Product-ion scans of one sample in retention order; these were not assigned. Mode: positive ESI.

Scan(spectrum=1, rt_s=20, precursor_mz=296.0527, m_z=np.array([70.0328,71.0384,84.0128,84.0504,86.0668,95.0312,104.0787,110.0426,116.0429,118.0587,119.0229,126.0277,130.0246,130.0615,136.0509,138.0316,166.0507,236.9728,252.1194,259.1105,260.0965,296.0504]), int=np.array([150,92,111,124,130,152,1000,137,291,167,97,106,216,147,487,131,302,176,125,97,93,91]))

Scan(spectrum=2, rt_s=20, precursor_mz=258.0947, m_z=np.array([84.0503,86.0661,98.9554,104.0788,105.0819,110.0438,123.0293,124.0132,124.9738,125.9933,126.0403,126.9854,130.0243,130.0610,153.0071,166.0410,184.0529,258.0948]), int=np.array([59,286,136,709,39,32,68,340,1000,70,78,44,40,50,35,158,601,58]))

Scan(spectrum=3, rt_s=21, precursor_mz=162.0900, m_z=np.array([60.0497,70.0329,77.0061,82.0229,83.0168,84.0138,84.9977,91.0246,95.0205,98.0308,98.0696,100.9882,101.0293,102.0625,103.0112,103.0667,105.0163,114.0620,123.0170,144.0425,160.1102,162.0897]), int=np.array([48,142,51,42,62,395,612,71,227,663,46,192,50,1000,861,52,68,57,57,49,121,968]))

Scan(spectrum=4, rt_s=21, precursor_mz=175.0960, m_z=np.array([68.0168,70.0324,71.0192,71.0342,72.0486,82.0351,84.0501,98.0316,110.0681,112.0496,114.0270,116.0435,128.0813,130.0717,173.0699,175.0981]), int=np.array([32,955,38,87,1000,47,49,46,53,60,83,208,59,165,32,44]))

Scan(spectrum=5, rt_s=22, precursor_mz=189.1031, m_z=np.array([68.0162,70.0325,72.0488,81.0376,82.0347,84.0141,84.0508,85.0096,85.0346,86.0649,94.0361,95.0370,96.0500,112.0488,116.0435,117.0463,118.0587,126.0667,128.0451,130.0253,140.0466,142.0618]), int=np.array([39,715,1000,66,165,150,474,39,59,71,176,45,42,115,922,67,103,86,226,70,97,246]))

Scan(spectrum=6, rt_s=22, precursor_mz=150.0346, m_z=np.array([60.9775,73.9915,79.9935,82.0081,84.0149,86.9951,93.0147,102.0264,103.0261,104.0247,105.0155,107.0070,110.0075,128.0182,133.0056,134.0194,135.0054,136.0064]), int=np.array([111,51,36,60,79,92,37,39,30,39,35,124,428,45,32,33,1000,33]))

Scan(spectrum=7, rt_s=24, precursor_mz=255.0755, m_z=np.array([67.0081,91.0250,97.9774,104.0786,112.9903,119.0227,123.0285,124.9906,125.9928,126.9866,136.0499,137.0399,140.9872,152.0041,168.0006,211.0818,222.0394,255.0749]), int=np.array([83,89,73,37,67,96,60,1000,39,39,311,191,61,523,177,207,38,70]))

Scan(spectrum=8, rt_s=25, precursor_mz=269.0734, m_z=np.array([110.0436,119.0092,135.0046,136.0372,137.0210,138.0236,152.0335,165.0325]), int=np.array([36,34,40,312,1000,52,214,30]))

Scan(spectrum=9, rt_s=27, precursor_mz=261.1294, m_z=np.array([69.0374,84.0136,84.0498,84.9977,86.0661,87.0706,102.0263,103.0107,116.0222,130.0242,131.0292,132.0763,143.0356,144.0777,145.0518,146.0542,148.0368,161.0480,189.0455,190.0475,200.1081]), int=np.array([45,162,97,375,1000,51,86,40,45,258,35,167,201,68,203,32,227,44,231,32,44]))

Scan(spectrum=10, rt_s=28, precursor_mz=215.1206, m_z=np.array([70.0326,72.0486,84.9970,116.0436]), int=np.array([322,448,35,1000]))

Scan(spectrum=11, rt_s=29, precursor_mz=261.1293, m_z=np.array([84.0135,84.0492,84.9979,86.0661,87.0695,102.0260,103.0102,113.0083,116.0229,116.0431,130.0246,132.0770,143.0363,144.0398,144.0774,145.0520,148.0359,155.0369,161.0487,189.0456,190.0481,200.1100]), int=np.array([299,186,876,1000,64,84,79,112,183,58,392,85,726,107,178,868,231,72,167,792,92,89]))

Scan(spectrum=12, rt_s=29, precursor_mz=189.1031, m_z=np.array([69.0368,70.0339,72.0505,84.0137,84.0492,86.0304,86.0658,87.0687,96.0497,112.0488,116.0227,116.0434,123.9830,126.0647,127.0090,142.0278,142.0968,143.0366,143.1019,146.0450,161.0499]), int=np.array([56,47,39,31,78,50,1000,75,46,43,339,45,32,43,38,33,96,254,37,61,37]))

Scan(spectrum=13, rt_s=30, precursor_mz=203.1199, m_z=np.array([69.0387,82.0349,84.0135,84.0490,86.0658,87.0694,92.0207,95.0216,98.0348,110.0331,114.0274,116.0427,122.9828,124.9947,138.0299,139.0342,140.0805,156.0800,157.0521,160.0151,175.0971,178.0316]), int=np.array([70,44,93,108,1000,43,39,45,49,54,38,33,31,34,187,41,31,32,43,68,30,55]))

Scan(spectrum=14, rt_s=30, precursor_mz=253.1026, m_z=np.array([84.0494,103.0258,110.0434,119.0218,120.0543,121.0572,123.0261,124.9910,136.0506,147.0204,152.0044,165.0339,190.0409,195.0926]), int=np.array([34,140,37,31,1000,78,66,46,131,31,44,65,50,57]))

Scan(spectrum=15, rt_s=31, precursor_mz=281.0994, m_z=np.array([103.0257,120.0542,121.0574,136.0371,137.0209,166.0634]), int=np.array([110,1000,79,148,84,41]))

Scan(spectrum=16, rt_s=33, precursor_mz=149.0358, m_z=np.array([77.0069,79.0234,84.0128,91.0248,92.0273,93.0399,95.0194,102.0178,103.0260,104.0295,105.0160,135.0040]), int=np.array([521,169,71,243,34,62,156,66,1000,79,352,32]))

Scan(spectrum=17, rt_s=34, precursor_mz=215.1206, m_z=np.array([70.0325,72.0486,116.0436,117.0466,145.0513]), int=np.array([318,391,1000,30,30]))

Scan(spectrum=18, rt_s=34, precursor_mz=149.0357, m_z=np.array([77.0072,79.0229,84.0137,84.0477,91.0242,93.0391,95.0199,102.0199,103.0262,104.0291,105.0160,107.0196,131.0227]), int=np.array([498,217,71,42,302,116,207,38,1000,88,334,42,38]))

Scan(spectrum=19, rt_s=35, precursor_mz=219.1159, m_z=np.array([60.0115,72.0476,86.0661,87.0692,128.0808,130.0394,132.0196,132.0766,145.0515,158.0367,173.1065]), int=np.array([70,39,1000,34,97,49,39,378,53,61,161]))

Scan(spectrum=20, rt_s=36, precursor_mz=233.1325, m_z=np.array([69.0377,70.0331,74.0279,84.0140,84.0512,86.0662,87.0703,101.0424,124.0853,126.0644,132.0764,133.0804,142.0982,143.0956,159.0680,160.0711,169.1117,172.0745,187.1236]), int=np.array([42,36,781,77,66,1000,42,43,52,52,295,32,199,55,289,69,87,31,194]))

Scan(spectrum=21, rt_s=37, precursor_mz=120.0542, m_z=np.array([65.0041,77.0066,78.0122,79.0226,91.0243,92.0270,93.0405,95.0197,102.0178,103.0257,104.0279,105.0169,106.0179,118.0376,120.0542]), int=np.array([33,535,41,31,580,87,30,177,126,1000,90,313,33,101,125]))

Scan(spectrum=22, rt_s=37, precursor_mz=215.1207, m_z=np.array([70.0329,72.0487,86.0665,116.0435,132.0758]), int=np.array([307,301,68,1000,35]))

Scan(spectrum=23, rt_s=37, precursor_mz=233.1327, m_z=np.array([69.0362,74.0281,84.0154,86.0661,87.0697,101.0416,120.0552,124.0847,126.0643,126.1030,132.0760,141.1162,142.0974,143.0961,158.0609,159.0686,160.0718,169.1107,172.0759,187.1237]), int=np.array([35,966,41,1000,44,63,44,53,32,34,347,43,130,49,36,335,59,87,31,235]))

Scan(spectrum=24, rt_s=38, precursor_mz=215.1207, m_z=np.array([70.0328,72.0484,86.0657,116.0437,117.0457]), int=np.array([377,397,108,1000,38]))

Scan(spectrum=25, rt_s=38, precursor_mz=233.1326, m_z=np.array([69.0364,74.0279,84.0149,84.0502,86.0660,87.0692,98.0684,101.0423,103.0258,120.0539,124.0853,126.0659,126.1020,132.0764,136.0495,142.0986,143.0966,159.0676,169.1106,172.0754,187.1230,189.0842]), int=np.array([52,852,78,57,1000,45,36,61,162,685,70,54,35,400,33,219,46,202,74,34,180,47]))

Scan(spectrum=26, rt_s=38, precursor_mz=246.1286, m_z=np.array([70.0336,84.0131,84.0502,85.0103,86.0656,87.0251,96.0515,97.9946,109.9960,113.0800,116.0436,124.0132,138.0668,141.0775,142.0805,154.0996,155.0947,166.0638,169.0739,183.0918,187.0869,212.0727]), int=np.array([43,36,66,75,120,96,40,120,550,542,86,160,34,1000,55,37,60,476,37,39,133,112]))

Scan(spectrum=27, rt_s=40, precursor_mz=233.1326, m_z=np.array([74.0282,84.0142,84.9979,86.0008,86.0660,101.0422,103.0265,120.0550,124.0865,126.0647,126.1015,132.0765,142.0985,143.0952,144.0761,159.0696,169.1104,187.1225]), int=np.array([862,89,341,38,1000,40,77,316,45,31,61,389,126,41,32,43,114,234]))

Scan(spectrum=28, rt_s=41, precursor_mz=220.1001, m_z=np.array([86.0658,90.0251,95.0196,96.0517,97.9949,103.0259,120.0541,121.0586,124.0492,132.0761,142.0614,184.0762,202.0870]), int=np.array([75,82,58,46,125,221,1000,31,236,34,99,58,74]))

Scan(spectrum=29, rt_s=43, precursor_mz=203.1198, m_z=np.array([84.0160,86.0659,103.0271,105.0446,120.0539,132.0773]), int=np.array([38,1000,42,31,110,283]))

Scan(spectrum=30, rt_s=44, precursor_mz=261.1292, m_z=np.array([84.0137,84.9980,85.0163,86.0659,87.0696,102.0265,129.0405,132.0763,141.0410,152.0826,197.1086,198.1118,243.1183]), int=np.array([1000,31,42,682,39,235,32,496,31,32,384,34,46]))

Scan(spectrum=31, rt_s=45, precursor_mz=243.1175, m_z=np.array([70.0336,84.0136,84.0510,85.0129,86.0659,87.0684,88.0090,109.9968,110.0424,112.0495,113.0800,116.0423,120.0544,132.0752,141.0767,152.1199,154.1001,156.0515,156.0792,197.1087,197.1443,225.1431]), int=np.array([45,792,110,44,1000,34,58,43,98,41,110,58,39,171,150,56,60,36,37,109,54,51]))

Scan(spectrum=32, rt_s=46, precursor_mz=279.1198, m_z=np.array([70.0328,91.0244,116.0434,119.0225,136.0507,137.0535]), int=np.array([46,184,238,208,1000,57]))

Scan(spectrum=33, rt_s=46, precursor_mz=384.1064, m_z=np.array([136.0367,162.0547,188.0365,192.0318,206.0484,234.0452,252.0568,253.0590,384.1058]), int=np.array([127,221,135,145,96,157,1000,106,30]))

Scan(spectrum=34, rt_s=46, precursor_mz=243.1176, m_z=np.array([70.0327,84.0136,84.0500,85.0135,86.0654,87.0240,109.9976,110.0435,113.0802,116.0417,120.0512,129.0752,132.0764,133.0791,141.0781,143.0575,143.0947,152.0860,152.1209,152.9977,189.1025,197.1078]), int=np.array([99,1000,206,86,697,65,49,245,44,42,49,97,419,60,55,38,46,49,41,55,75,98]))

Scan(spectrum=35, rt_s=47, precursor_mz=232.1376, m_z=np.array([69.0375,72.0482,74.0280,84.9979,86.0004,86.0659,87.0691,127.0075,144.0780,173.0590,232.1372]), int=np.array([84,44,41,992,33,1000,94,30,107,68,78]))

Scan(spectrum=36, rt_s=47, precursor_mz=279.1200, m_z=np.array([70.0324,91.0246,116.0436,119.0225,136.0507,137.0539]), int=np.array([43,179,250,211,1000,56]))

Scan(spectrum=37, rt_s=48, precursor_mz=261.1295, m_z=np.array([84.0139,85.0171,86.0661,102.0266,132.0766,141.0415,158.0677,197.1084,243.1187]), int=np.array([1000,40,566,228,385,53,31,326,58]))

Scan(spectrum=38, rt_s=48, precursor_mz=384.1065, m_z=np.array([120.0540,136.0369,162.0553,171.0592,188.0369,192.0311,198.0712,206.0482,234.0457,235.0470,252.0569,253.0597,264.1092,301.1046]), int=np.array([70,132,220,38,150,145,56,93,140,33,1000,98,30,90]))

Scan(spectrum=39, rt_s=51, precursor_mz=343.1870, m_z=np.array([84.0134,84.0498,86.0657,98.0670,100.0829,110.0438,116.0441,120.0542,128.0448,129.0766,130.0592,136.0509,141.0777,142.0618,143.0646,159.0896,171.0548,183.0915,185.0738,237.1441,244.0294,272.1825]), int=np.array([70,385,442,494,77,113,134,63,171,96,117,78,195,1000,122,755,60,110,72,62,64,309]))

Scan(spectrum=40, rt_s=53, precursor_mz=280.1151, m_z=np.array([87.0252,91.0245,103.0256,107.0215,120.0543,129.0452,130.0395,131.0243,136.0511,144.0574,147.0677,149.0360,157.0420,166.0642,172.0539,175.0651,176.0673,182.0392,200.0513,201.0544,221.0736,246.0595]), int=np.array([93,378,155,105,653,47,160,132,66,75,100,53,182,104,369,852,78,438,1000,83,83,101]))

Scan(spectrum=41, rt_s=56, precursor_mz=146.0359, m_z=np.array([89.0092,90.0160,91.0243,92.0284,115.0273,116.0317,117.0306,118.0379,119.0413,127.0283,128.0240,129.0269,142.0405,143.0479,144.0556,146.0369]), int=np.array([57,78,1000,57,213,94,816,700,66,52,77,36,50,372,392,32]))

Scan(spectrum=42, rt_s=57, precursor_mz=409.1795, m_z=np.array([144.0565,146.0359,159.0690,188.0502,189.0537,205.0780]), int=np.array([56,276,57,1000,130,136]))

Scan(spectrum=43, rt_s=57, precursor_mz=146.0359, m_z=np.array([89.0091,90.0165,91.0243,92.0282,115.0271,116.0311,117.0307,118.0379,119.0406,127.0286,128.0251,129.0283,142.0416,143.0487,144.0562,146.0363]), int=np.array([51,74,1000,79,254,88,730,775,46,46,128,50,57,361,430,42]))

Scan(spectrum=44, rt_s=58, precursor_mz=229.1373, m_z=np.array([69.0373,70.0325,72.0483,86.0660,116.0436,117.0473]), int=np.array([38,261,62,618,1000,39]))

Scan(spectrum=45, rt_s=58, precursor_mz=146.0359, m_z=np.array([65.0054,89.0095,90.0161,91.0241,92.0280,113.0022,115.0273,116.0305,117.0305,118.0381,119.0412,127.0286,128.0237,143.0484,144.0560,146.0385]), int=np.array([38,89,41,1000,41,35,184,60,802,646,44,37,134,316,309,36]))

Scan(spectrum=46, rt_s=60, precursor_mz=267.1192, m_z=np.array([74.0281,103.0259,118.0384,120.0543,121.0573,130.0390,132.0544,144.0561,146.0358,158.0740,166.0635,176.0852,188.0502]), int=np.array([206,63,42,1000,87,32,39,53,195,45,258,41,179]))

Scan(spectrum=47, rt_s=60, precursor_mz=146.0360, m_z=np.array([65.0063,89.0087,90.0158,91.0252,92.0271,103.0251,113.0023,115.0273,116.0303,117.0305,118.0383,119.0413,128.0241,129.0208,142.0409,143.0478,144.0558,146.0346]), int=np.array([49,68,45,1000,46,36,39,236,79,644,565,93,256,75,60,396,435,90]))

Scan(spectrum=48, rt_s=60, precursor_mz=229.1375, m_z=np.array([69.0372,70.0327,84.0138,86.0659,116.0437,117.0466]), int=np.array([32,363,32,558,1000,33]))

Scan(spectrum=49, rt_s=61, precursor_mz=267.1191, m_z=np.array([74.0280,103.0253,120.0539,121.0578,131.0231,144.0566,146.0357,149.0351,158.0728,166.0647,176.0845,188.0491]), int=np.array([223,53,1000,75,64,36,126,47,48,252,47,104]))

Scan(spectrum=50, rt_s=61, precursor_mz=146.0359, m_z=np.array([65.0064,84.0500,86.0676,89.0078,90.0137,91.0241,92.0267,95.0231,103.0242,105.0192,113.0023,115.0278,116.0298,117.0300,118.0387,119.0433,128.0236,129.0271,130.0357,143.0484,144.0539,146.0348]), int=np.array([48,43,41,80,48,1000,61,48,52,52,65,277,62,606,717,39,505,60,48,350,261,96]))

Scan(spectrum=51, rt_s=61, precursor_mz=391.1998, m_z=np.array([86.0661,116.0426,150.0675,164.0851,184.0775,188.0512,194.0980,196.1142,198.0925,212.1093,216.1056,229.1373,230.1210,231.1245,242.0855,248.1312,307.1519,309.1678,339.1808,355.1757,357.1914,373.1846]), int=np.array([87,80,108,149,45,63,61,44,94,188,184,49,1000,104,71,51,298,328,64,224,77,45]))

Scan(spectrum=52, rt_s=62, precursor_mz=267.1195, m_z=np.array([74.0278,103.0255,110.0428,120.0539,121.0570,130.0380,131.0244,137.0209,144.0558,146.0358,149.0361,158.0730,166.0635,188.0501,190.0419]), int=np.array([111,56,51,1000,94,33,31,45,31,87,31,45,196,52,41]))

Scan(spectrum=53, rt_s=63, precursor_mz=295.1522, m_z=np.array([84.0140,86.0659,120.0540,121.0579,136.0505,164.0708,165.0328,165.0721,166.0635,182.0605,186.0701,231.0967]), int=np.array([99,175,535,45,107,1000,50,82,171,43,32,70]))

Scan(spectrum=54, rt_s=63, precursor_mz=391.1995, m_z=np.array([86.0657,116.0432,150.0680,164.0853,184.0762,194.0978,196.1137,198.0919,212.1094,216.1056,229.1370,230.1212,231.1254,242.0863,248.1320,263.1606,307.1527,309.1687,339.1827,355.1761,357.1913,373.1876]), int=np.array([56,93,108,147,40,48,43,50,193,109,61,1000,99,56,69,42,247,248,45,196,94,64]))

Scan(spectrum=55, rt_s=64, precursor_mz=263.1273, m_z=np.array([84.0132,86.0662,87.0705,100.9874,101.9911,104.0240,117.0311,120.0549,130.0384,132.0558,133.0067,142.0409,144.0562,146.0358,150.0354,159.0698,160.0543,160.0709,167.0590,170.0378,171.0423,203.0627]), int=np.array([142,1000,58,167,59,114,95,198,172,419,245,161,377,72,119,560,55,72,64,242,59,60]))

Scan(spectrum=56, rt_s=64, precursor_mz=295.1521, m_z=np.array([84.0135,86.0662,120.0541,136.0367,164.0706,165.0315,165.0729,166.0647,231.0966]), int=np.array([57,127,297,279,1000,34,97,92,31]))

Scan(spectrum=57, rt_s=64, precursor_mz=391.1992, m_z=np.array([86.0655,116.0439,150.0676,164.0844,184.0770,194.0975,196.1136,198.0921,212.1092,216.1041,229.1366,230.1216,231.1252,242.0852,248.1329,307.1523,308.1550,309.1690,310.1714,355.1760,357.1916,373.1870]), int=np.array([40,96,91,202,39,71,37,45,199,98,59,1000,141,47,67,298,39,274,40,229,81,74]))

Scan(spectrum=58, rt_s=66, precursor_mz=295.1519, m_z=np.array([84.0136,86.0661,119.0091,120.0540,136.0369,137.0399,164.0708,165.0326,165.0731,166.0636,231.0958]), int=np.array([58,160,36,292,1000,34,542,48,48,100,38]))

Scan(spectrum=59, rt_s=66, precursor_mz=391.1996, m_z=np.array([86.0663,116.0433,128.0807,150.0679,164.0842,168.0795,194.0985,212.1090,216.1033,229.1373,230.1211,231.1245,242.0851,248.1328,263.1582,307.1526,308.1563,309.1669,339.1808,355.1759,356.1775,373.1867]), int=np.array([73,72,41,68,152,48,61,212,72,53,1000,118,71,74,37,260,66,239,45,202,43,88]))

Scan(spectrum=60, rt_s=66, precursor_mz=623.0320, m_z=np.array([289.9318,331.9426,351.9495,373.9572,393.9619,413.9710,415.9660,455.9819,457.9778,475.9872,477.9840,540.0035,541.0047,558.0140,623.0318]), int=np.array([49,73,60,36,146,107,93,139,39,156,266,743,51,265,1000]))

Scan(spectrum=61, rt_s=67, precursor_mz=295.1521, m_z=np.array([84.0138,86.0659,119.0087,120.0542,136.0368,164.0707,165.0331,166.0637]), int=np.array([45,103,38,182,1000,74,33,58]))

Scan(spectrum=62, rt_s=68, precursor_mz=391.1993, m_z=np.array([86.0659,116.0435,128.0815,150.0674,164.0845,168.0806,194.0971,196.1119,212.1096,213.1146,216.1054,229.1376,230.1214,231.1239,242.0864,248.1337,307.1524,308.1581,309.1674,355.1760,357.1922,373.1881]), int=np.array([37,76,47,60,134,35,47,42,137,49,71,67,1000,122,38,57,261,35,203,220,59,36]))

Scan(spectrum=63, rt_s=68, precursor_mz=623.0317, m_z=np.array([331.9433,351.9491,393.9629,413.9701,415.9685,455.9807,457.9782,475.9908,477.9838,540.0043,541.0067,558.0140,623.0317]), int=np.array([97,82,166,103,97,168,46,165,349,949,100,246,1000]))

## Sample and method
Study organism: Several mushrooms species
Instrument: impact HD
Sample: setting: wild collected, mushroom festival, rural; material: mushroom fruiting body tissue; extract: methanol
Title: Mount Pisgah Mushrooms 2019 Samples
